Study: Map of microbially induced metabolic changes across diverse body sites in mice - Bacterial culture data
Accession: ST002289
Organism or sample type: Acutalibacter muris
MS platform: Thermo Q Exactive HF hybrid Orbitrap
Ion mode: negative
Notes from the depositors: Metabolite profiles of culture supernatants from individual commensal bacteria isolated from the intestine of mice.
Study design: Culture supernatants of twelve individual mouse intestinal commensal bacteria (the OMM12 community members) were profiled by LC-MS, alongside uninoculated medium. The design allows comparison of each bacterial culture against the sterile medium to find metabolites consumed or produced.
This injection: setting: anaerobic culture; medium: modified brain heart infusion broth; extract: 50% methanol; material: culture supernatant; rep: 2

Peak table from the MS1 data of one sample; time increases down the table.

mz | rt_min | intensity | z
84.990 | 3.24 | 9.9e4 | -
111.020 | 3.24 | 8.9e4 | -
184.934 | 3.24 | 8.8e4 | 1
124.001 | 3.24 | 6.8e4 | -
135.894 | 3.24 | 6.2e4 | -
100.926 | 3.24 | 3.1e4 | -
192.928 | 3.24 | 2.9e4 | -
151.996 | 3.24 | 1.6e4 | -
137.891 | 3.24 | 1.6e4 | -
136.051 | 3.24 | 1.5e4 | -
74.962 | 3.24 | 1.4e4 | -
110.035 | 3.25 | 3.8e4 | -
115.943 | 3.25 | 2.3e4 | -
280.079 | 3.25 | 1.1e4 | -
145.931 | 3.25 | 1.1e4 | -
500.782 | 3.26 | 4.0e4 | -
251.921 | 3.26 | 2.6e4 | -
108.935 | 3.26 | 2.6e4 | -
165.055 | 3.26 | 1.8e4 | -
311.048 | 3.26 | 1.8e4 | -
128.928 | 3.26 | 1.7e4 | -
363.103 | 3.26 | 1.4e4 | -
144.955 | 3.26 | 1.4e4 | -
502.777 | 3.26 | 1.4e4 | -
110.933 | 3.26 | 1.3e4 | -
191.019 | 3.26 | 1.1e4 | -
312.835 | 3.28 | 1.0e5 | -
117.919 | 3.28 | 1.0e5 | -
244.847 | 3.28 | 7.5e4 | -
173.925 | 3.28 | 5.6e4 | -
201.858 | 3.28 | 5.5e4 | -
214.107 | 3.28 | 4.3e4 | 1
236.816 | 3.28 | 3.1e4 | -
194.905 | 3.28 | 2.9e4 | -
235.819 | 3.28 | 2.7e4 | -
115.897 | 3.28 | 2.5e4 | -
146.927 | 3.28 | 2.5e4 | -
295.735 | 3.28 | 2.4e4 | -
198.863 | 3.28 | 2.3e4 | -
333.092 | 3.28 | 2.0e4 | -
